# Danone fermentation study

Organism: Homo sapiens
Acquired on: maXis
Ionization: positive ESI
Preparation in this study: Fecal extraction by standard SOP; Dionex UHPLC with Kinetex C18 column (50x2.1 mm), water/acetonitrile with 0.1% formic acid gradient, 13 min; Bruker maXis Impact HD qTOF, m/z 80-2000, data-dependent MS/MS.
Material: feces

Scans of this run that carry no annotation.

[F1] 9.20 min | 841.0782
841.0810   999
87.0434   537
820.5600   194
821.0545   169
838.6129   160
821.5691   150
203.1255   147
839.0955   137
261.1719   123
117.0905   108
81.0309   80
258.1604   72
365.1342   60
99.0783   56
838.2880   55
337.1068   54
603.4053   53
791.5248   52
756.4955   52
233.1745   51
417.2465   51
313.1981   50
475.2931   49
792.5397   48
837.5357   46
826.2029   45
273.1849   45
837.6085   45
287.6835   42
675.4844   42
805.3442   42
799.5203   41

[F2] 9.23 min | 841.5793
841.5786   999
87.0431   609
839.6070   403
820.5502   384
838.5928   270
200.1247   251
821.0488   201
839.1166   144
527.4064   137
115.0771   133
839.2422   131
175.1293   129
99.0780   125
145.0854   122
839.9295   114
365.1334   109
603.4090   107
117.0886   101
821.5473   101
337.1062   96
198.1224   90
227.1985   88
233.1718   87
258.1624   85
310.2294   85
839.7137   84
837.5313   82
312.1952   79
791.5503   79
839.5006   77
418.2664   76

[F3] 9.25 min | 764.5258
764.5272   999
762.5148   238
762.8791   199
763.0171   155
99.0789   82
117.0903   67
175.1328   66
383.2570   62
233.1726   60
438.2944   58
737.5035   57
505.3345   53
761.8708   51
101.0684   49
157.1217   42
337.1054   41
215.1431   39
273.1847   36
762.6293   33
761.0469   32
621.4183   29
389.2507   29
679.4498   28
331.2092   28
87.0418   28
447.2922   27
364.2541   27
757.5535   27
761.5622   27
583.3907   26
305.8701   26
291.2177   26
325.2186   25

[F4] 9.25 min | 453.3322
187.0351   999
453.3324   871
188.0411   92
367.1737   76
119.0530   62
205.0452   60
236.0948   54
184.1277   51
329.1400   51
279.2271   47
89.0574   43
149.1327   43
207.1187   43

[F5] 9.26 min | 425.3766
425.3809   999
165.0899   374
205.1966   371
180.9907   364
109.0967   312
175.1478   292
329.2879   285
408.3812   281
123.1155   268
191.1819   233
173.1340   230
233.1880   223
133.1033   216
407.3447   216
285.2542   203
110.1033   196
134.9868   192
177.1633   192
149.1326   189
233.1530   189
95.0848   185
203.1735   179
237.0490   175
207.1745   168
167.1406   155
217.1903   155
152.9941   148
297.1259   137
341.2755   130
131.0864   127
407.3861   127
303.1954   124
266.2574   117
269.2263   117
81.0717   113
159.1153   113

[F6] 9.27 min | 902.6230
902.6238   999
900.6468   249
900.1517   247
117.0899   92
899.6791   55
899.6451   48
734.5286   35
899.5933   35
735.5287   30
898.6765   30
737.4850   27
487.3275   25
899.1527   21
679.4787   18
505.3439   16
157.1227   16
898.6123   16
233.1741   15
563.3762   15
738.5260   15
621.4158   15
587.5488   14
81.0313   14
797.5571   14
891.6317   13
186.1227   13
476.3237   13
175.1323   12
447.2962   12
185.1297   12
736.5424   12
899.7804   12
900.0311   12
87.0442   11
896.6708   11

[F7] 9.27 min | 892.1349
117.0909   999
175.1329   683
889.6547   595
115.0749   513
215.1446   442
233.1759   369
244.1671   335
302.2049   320
505.3303   309
679.4652   307
360.2522   298
273.1876   291
186.1229   277
331.2231   266
447.2946   254
87.0428   234
99.0816   222
81.0306   213
234.1727   186
313.1973   176
503.3073   174
621.4122   163
795.5464   158
737.4987   151
853.5867   142
888.5783   140
157.1089   138
677.4349   135
840.9031   128
724.6058   122
389.2649   119
255.1524   114
159.1340   112
888.6413   112
793.5430   106
892.1429   106

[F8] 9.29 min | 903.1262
903.1277   999
900.1445   255
900.6529   192
901.6209   131
901.1457   113
117.0907   48
899.6306   46
737.5020   38
899.6684   37
233.1761   35
795.5471   29
505.3375   27
447.2920   25
563.3814   24
621.4167   23
891.6290   23
273.1887   22
679.4586   22
87.0430   21
175.1342   19
389.2513   17
734.5324   16
899.9523   15
157.1190   14
853.5936   14
899.1537   13
476.8402   12
893.6899   12
186.1286   11
735.4929   11

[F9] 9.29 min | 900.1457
900.1456   999
175.1335   204
505.3358   189
897.6616   177
737.4944   174
117.0917   171
621.4155   166
679.4577   123
389.2544   103
233.1756   101
680.4664   100
331.2249   100
87.0423   92
898.1700   88
854.5977   83
815.0272   82
273.1840   81
619.4092   80
795.5318   80
313.1906   77
738.5047   75
896.6295   70
115.0755   69
302.2091   68
99.0797   67
447.2992   67
897.6038   64
563.3740   63
677.4356   63
587.5453   62
215.1458   60
796.5472   60
853.5718   58
429.2766   56
157.1254   55
622.4236   53

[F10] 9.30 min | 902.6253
902.6260   999
900.1455   209
900.6537   181
389.2504   26
117.0898   26
175.1333   24
621.4161   24
737.5071   23
899.6446   21
899.1321   17
99.0813   15
795.5428   15
505.3352   14
447.2946   13
679.4612   13
854.6011   12
898.6816   12
892.1366   11
233.1786   11
87.0416   8

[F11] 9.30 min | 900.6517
900.6467   999
621.4153   254
117.0898   238
898.6754   213
795.5428   206
737.5002   171
447.2878   167
175.1306   165
505.3357   162
679.4738   157
87.0456   145
563.3731   144
897.6799   141
853.5843   141
81.0314   124
389.2517   114
233.1783   109
244.1676   93
680.4587   92
899.1489   90
892.1277   85
291.2155   79
735.4819   76
735.5274   76
99.0800   70
898.1837   69
255.1606   68
115.0775   67
891.6473   62
892.6542   61
851.5524   60
157.1234   59
603.4105   58
186.1257   56

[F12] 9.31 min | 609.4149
609.4133   999
117.0898   64
175.1342   61
389.2643   51
186.1224   50
496.3293   48
306.2076   46
607.4942   44
247.1612   39
429.2822   39
247.8249   38
233.1716   38
365.1346   35
505.3144   33
273.1916   31
313.1938   31
447.2912   31
279.1742   30
606.5372   29
267.1732   27
606.4640   27
157.0803   27
607.4561   27
467.3010   26
563.3804   26

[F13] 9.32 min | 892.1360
117.0903   999
175.1325   589
273.1857   586
233.1753   501
244.1659   490
215.1463   483
302.2065   438
889.6619   373
186.1248   348
99.0804   333
679.4587   301
101.0954   291
563.3828   282
331.2297   277
621.4186   264
447.2938   250
737.5037   246
795.5431   243
157.1199   242
505.3360   228
81.0313   225
87.0450   208
888.1091   201
389.2627   196
853.5873   192
115.0741   186
176.1379   167
888.6088   158
360.2475   150
680.4634   150
291.2149   149
313.1983   132
159.1376   129
564.3815   118
331.7299   111
302.7102   108

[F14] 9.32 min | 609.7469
609.7469   999
117.0900   93
244.1659   62
215.1425   59
247.8282   49
563.3732   42
81.0294   39
389.2435   38
505.3270   36
186.1246   34
175.1273   34
267.1717   33
429.2803   33
447.2925   31
87.0438   28
233.1734   26
248.1620   26
286.8539   26
602.0859   26
525.3533   25
295.1968   24
467.3124   23
607.4830   23
351.2185   21
458.3214   21

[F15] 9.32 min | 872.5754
872.5787   999
870.1010   255
870.6057   248
87.0441   171
593.2748   166
533.2561   115
849.5666   70
594.2767   48
592.2680   48
593.2186   45
850.0786   44
207.1261   40
81.0316   36
117.0903   36
203.1319   33
786.5217   31
869.1353   30
233.1705   27
737.5011   27
868.5649   26
534.2576   25
215.1547   25
764.1998   24
824.5526   24
868.6337   24
399.2336   23
365.1350   23
461.2413   22
591.3716   21
301.1895   21
787.0293   21
850.5802   21
349.2615   20
261.1705   20
863.1148   20
88.0477   19

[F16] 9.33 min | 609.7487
609.7477   999
215.1452   65
389.2519   53
247.8279   50
563.3720   43
117.0899   41
267.1787   35
157.1003   34
607.7563   27
99.0795   27
607.4170   27
306.2174   26
467.3116   26
445.2697   24
248.1620   23
438.2903   23
409.2690   22
186.1254   21
331.2261   21
175.1337   20
273.1884   20
302.2076   20
429.2841   20
331.2051   20
447.2805   20
607.4766   20
506.3509   19

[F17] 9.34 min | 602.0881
443.3473   999
599.4270   984
389.2546   838
175.1332   767
117.0901   763
228.8146   685
409.2657   640
99.0800   573
319.1870   573
438.2923   524
600.4324   501
81.0301   486
447.2868   471
302.2075   430
247.8333   423
248.1700   423
505.3289   404
371.2432   378
444.3517   378
506.3342   374
325.2234   370
186.1195   363
273.1733   337
87.0466   329
305.8758   329
159.1362   326
342.2152   326
503.3176   318
108.0848   307
429.2840   307
157.1046   296
563.3676   296
331.2225   292
244.1644   288
273.1967   288
467.3055   288

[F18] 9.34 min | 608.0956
186.1239   999
447.2923   999
247.8285   933
117.0904   745
244.1695   618
267.1793   600
157.1195   539
215.1459   508
608.0963   491
389.2545   486
563.3732   486
605.4378   416
273.1919   408
286.8566   408
87.0435   390
331.2268   359
259.8615   355
248.1665   346
495.3199   333
525.8464   333
175.1338   315
606.4515   311
543.4256   298
380.2525   294

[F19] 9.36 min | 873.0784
873.0819   999
870.6002   262
870.1000   209
871.1091   194
87.0437   144
593.2717   103
850.0775   96
849.5758   75
533.2582   63
592.2639   60
534.2552   50
851.0848   45
594.2836   40
850.5839   34
293.2066   25
203.1294   23
229.1409   23
869.6235   21
287.1800   21
101.0945   20
319.2142   20
475.2877   19
851.5838   19
81.0308   19
710.5350   19
186.1263   18
459.2294   18
871.4698   18
870.4294   17
313.1992   17
207.1234   17
258.1637   17
359.2074   16
487.3242   16
715.6446   16
827.0942   15

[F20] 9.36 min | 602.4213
447.2928   999
117.0907   916
247.8282   734
244.1625   632
389.2478   563
273.1902   549
600.4391   519
215.1444   466
563.3763   464
331.2301   461
409.2661   458
351.2227   455
81.0317   453
438.2870   430
599.4598   430
505.3329   428
248.1665   414
467.8123   392
175.1325   381
228.8096   375
313.2034   361
186.1228   356
99.0813   348
302.2058   345
380.2477   337
525.3496   292
267.1776   287
157.1238   279
264.1879   276
438.7959   276
319.1863   251
467.3069   248
599.4200   246
443.3543   243
496.3323   240
233.1732   237

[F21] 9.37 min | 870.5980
870.6013   999
87.0439   709
850.0795   337
593.2729   314
849.5676   269
867.6328   251
594.2813   168
533.2531   163
850.5758   157
592.2734   151
203.1284   124
868.1272   120
81.0314   110
399.2431   106
207.1241   103
868.6125   103
117.0929   95
461.2288   78
371.2443   77
175.1328   76
258.1655   72
851.5784   64
823.5490   63
534.2630   62
867.5191   61
820.5724   54
417.2402   52
446.2131   52
868.0571   52
863.7961   51
233.1746   50
475.3038   50
102.0997   49
814.5397   49
591.3765   48
703.4588   48

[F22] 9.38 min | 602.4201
244.1645   999
389.2510   860
117.0904   827
247.8274   770
409.2664   748
267.1782   652
81.0304   649
505.3300   637
233.1772   619
447.2918   613
186.1225   585
563.3846   585
380.2451   468
496.3259   450
273.1942   447
157.1032   432
438.2858   410
175.1311   395
351.2297   320
286.8625   308
564.3915   308
467.3046   302
365.1374   296
255.1555   290
215.1472   281
371.2400   275
599.4201   275
331.2080   260
429.2835   260
466.8008   257
599.7406   257
302.7041   247
503.3214   241
599.4613   241
409.7673   235
468.3070   229

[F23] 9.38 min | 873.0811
873.0800   999
870.0994   401
870.6014   354
871.1050   251
593.2737   117
87.0440   111
850.0750   81
533.2587   67
850.5726   60
592.2665   54
849.5725   45
88.0471   44
145.0885   43
203.1284   39
594.2886   39
175.1315   38
229.1471   33
117.0884   32
533.3281   30
417.2390   29
460.2242   28
534.2719   28
101.0948   25
207.1274   24
591.3687   24
319.2103   23
261.1685   23
475.2841   23
589.3368   22
793.5273   22
826.5654   22
869.6508   21
383.2499   21
447.2939   20
287.1847   20
258.1654   20

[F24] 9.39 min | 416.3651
416.3646   999
151.0757   757
191.1068   251
150.0679   169
152.0817   121
138.0695   46
177.0917   36
192.1097   34
122.0721   31

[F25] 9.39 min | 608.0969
186.1234   999
247.8300   576
447.2906   573
248.1629   550
81.0299   528
505.3318   522
117.0937   500
244.1684   398
233.1735   388
306.2088   382
267.1725   375
87.0433   369
563.3761   369
228.8167   267
99.0783   261
273.1898   261
235.1565   245
605.4420   242
380.2555   223
554.8656   210
496.8387   197
605.3185   194
409.7618   191
438.2880   188
467.2390   185
487.3243   185
389.2526   181

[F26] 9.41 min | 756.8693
117.0904   999
525.3516   668
247.8266   536
175.1310   481
505.3337   429
496.3277   428
447.2944   400
380.2478   392
563.3749   364
99.0815   359
409.2682   359
438.2876   354
554.3759   353
467.3113   327
389.2541   318
186.1230   296
115.0736   295
679.4645   288
157.1182   285
467.8061   281
233.1726   251
305.8699   240
87.0425   236
267.1768   231
621.4157   221
737.5001   220
306.2075   213
438.7891   213
227.2020   211
680.4624   203
525.8467   196
313.2059   192
363.9172   182
244.1610   174
344.9049   174
273.1828   171

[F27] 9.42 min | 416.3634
151.0752   999
416.3626   793
150.0665   253
191.1042   189
123.0803   173
152.0834   109
138.0648   91
187.1068   81
80.9477   49
333.2513   44
164.0867   43
161.0632   42
174.1048   42
205.1188   42
151.0325   40
373.3062   40

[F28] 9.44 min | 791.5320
791.5315   999
789.5621   302
157.1221   211
789.0567   205
227.1975   179
206.1413   142
108.0840   110
788.5760   104
117.0921   93
247.1694   92
264.1800   83
99.0809   74
81.0301   70
769.0345   69
747.4952   68
787.6025   64
787.4905   61
768.5256   60
87.0403   58
788.0481   58
115.0736   50
185.0746   49
429.2947   48
505.3465   48
749.0943   48
418.2502   46
620.4731   46
712.5288   46
769.5564   46
291.2112   45
412.3605   45
337.1029   44
405.3537   44
273.1959   41
747.3873   41
175.1313   40

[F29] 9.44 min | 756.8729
117.0902   999
157.1219   584
438.2876   519
447.2941   512
496.3375   487
467.3073   481
99.0815   459
267.1788   440
554.3745   412
175.1333   401
115.0742   398
233.1752   396
679.4650   392
247.8309   380
273.1881   368
409.2674   349
305.8736   323
389.2513   321
101.0970   301
737.4915   285
496.8344   282
409.7728   281
87.0431   268
302.2122   268
505.3293   268
525.8572   255
81.0316   251
621.4297   245
215.1454   244
325.2189   219
563.3745   219
525.3508   218
603.4039   205
286.8591   190
553.8617   190
754.0048   190

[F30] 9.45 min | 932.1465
932.1465   999
930.6403   316
929.1604   210
929.6598   121
930.1765   99
853.5856   49
930.1230   49
679.4653   45
928.6125   45
117.0903   43
928.6579   43
928.1464   40
175.1290   36
447.2870   34
738.5543   34
87.0419   31
929.5892   31
930.4555   30
679.4984   29
467.8109   28
845.5653   28
926.7195   28
329.1961   27
546.3926   27
930.3973   27
587.5674   26
737.5336   26
157.1263   26
176.1315   26
429.2899   26
585.4449   26
904.4110   26
729.6981   24
843.5867   24
926.9272   24
352.1675   24

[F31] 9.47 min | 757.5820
757.5802   999
305.8730   234
505.3381   232
247.8292   224
117.0919   220
409.2670   208
175.1331   198
554.3750   175
467.3110   172
99.0800   161
447.2964   159
87.0449   143
496.3290   141
157.1192   140
380.2508   139
612.4178   136
438.2874   133
737.4962   132
306.2041   117
325.2134   115
679.4570   114
389.2511   114
641.4388   114
186.1252   112
273.1870   111
467.8122   108
496.8306   107
233.1754   106
583.3844   103
621.4154   103
525.3436   102
344.9011   101
563.3810   96
755.5593   92
286.8572   87
331.2106   87

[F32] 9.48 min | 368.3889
368.3881   999
366.1396   180
366.4414   10
242.2412   8
88.0742   8

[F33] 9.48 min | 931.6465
931.6458   999
929.6722   228
929.1656   167
621.4146   42
117.0947   41
99.0795   40
737.5021   29
928.6644   29
795.5410   28
186.1279   28
175.1293   26
505.3369   26
81.0323   24
101.0938   22
233.1747   21
796.5505   21
911.6274   20
157.1244   19
563.3776   19
928.1752   19
447.2945   17
620.4114   17
930.0961   17
244.1695   16
545.3699   16
680.4615   16
679.4756   15
487.3277   15
927.1998   15
115.0733   15
880.5991   13
927.6569   13
313.1835   12
389.2244   12
622.4265   12
908.6169   12

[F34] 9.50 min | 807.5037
493.3889   999
337.1066   343
494.3892   334
805.5255   147
804.5736   97
117.0910   92
803.6075   81
804.0865   69
381.2588   65
805.5814   49
495.3916   44

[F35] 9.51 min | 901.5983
901.5995   999
899.6248   427
899.1208   314
87.0438   114
878.5982   102
879.0913   58
879.5946   46
81.0304   40
898.1511   34
117.0891   33
203.1284   33
897.6596   25
679.4617   23
898.6310   22
899.2869   22
99.0790   20
563.3749   19
897.1361   18
101.0971   17

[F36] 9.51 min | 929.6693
929.6691   999
505.3319   265
737.5007   240
621.4207   238
447.2964   217
795.5396   213
175.1324   209
563.3796   208
117.0895   191
927.6500   186
679.4654   185
99.0798   172
87.0442   169
853.5906   165
926.6903   153
738.5118   128
564.3787   119
233.1736   115
389.2466   113
927.1874   104
680.4670   98
912.6277   98
115.0744   85
302.2018   85
911.6342   84
921.1674   84
273.1890   84
313.1976   72
445.2737   71
561.3559   71
622.4237   68
215.1644   66
854.6027   65

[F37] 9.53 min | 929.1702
929.1658   999
505.3357   269
737.5004   244
621.4237   200
795.5504   194
563.3762   168
233.1749   159
680.4640   159
117.0898   147
679.4664   147
99.0804   132
389.2505   127
738.5080   108
927.1909   102
447.2925   94
564.3755   93
331.2266   92
911.6345   92
926.6704   89
87.0442   86
854.5878   83
677.4382   72
921.1592   62
622.4167   61
796.5508   61
853.5862   57
619.4161   56
797.5558   55
927.6167   55
115.0733   53
912.6511   51
175.1348   50
448.2972   50

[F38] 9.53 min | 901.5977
901.6002   999
899.6223   307
899.1225   304
87.0443   178
878.5980   109
879.0895   91
203.1268   43
879.6005   42
899.9402   29
898.9654   25
115.0770   24
849.5824   21
899.2814   21
447.3037   21
880.1008   20
850.0604   19
897.6538   19
287.6923   18
475.2851   17
707.4931   17
279.1764   17
337.1057   17
899.7311   17
88.0479   17
157.1068   16
117.0870   16
649.4131   16
898.1519   16
841.9043   15
898.6509   15
898.6956   15
145.0868   15
856.0835   14
881.5836   14
707.4571   14
712.4803   14

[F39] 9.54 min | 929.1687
929.1649   999
505.3339   229
679.4615   173
563.3763   165
621.4233   161
117.0899   153
737.5012   152
795.5480   146
389.2524   133
853.5958   129
926.6904   126
927.1940   105
447.2909   103
175.1321   97
911.6438   96
738.5013   70
680.4578   69
233.1731   68
99.0802   66
796.5457   66
564.3793   65
448.2990   62
101.0956   62
81.0311   54
157.1222   54
921.1550   49
854.5843   49
331.2165   48
429.2867   47
313.2007   43
794.5210   41
445.2738   41
371.2403   40
302.2085   39
927.6332   39
273.1914   38

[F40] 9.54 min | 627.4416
625.5022   999
563.3755   339
117.0899   317
389.2553   280
186.1211   264
447.2927   257
247.8309   250
244.1657   245
467.3052   245
496.3255   228
621.4111   205
317.1723   184
305.8705   171
438.2923   171
175.1304   170
267.1765   170
371.2426   159
505.3367   149
506.3401   145
273.1848   142
248.1662   141
331.2085   139
306.2075   130
215.1445   125
115.0730   124
345.2039   116
525.3611   110
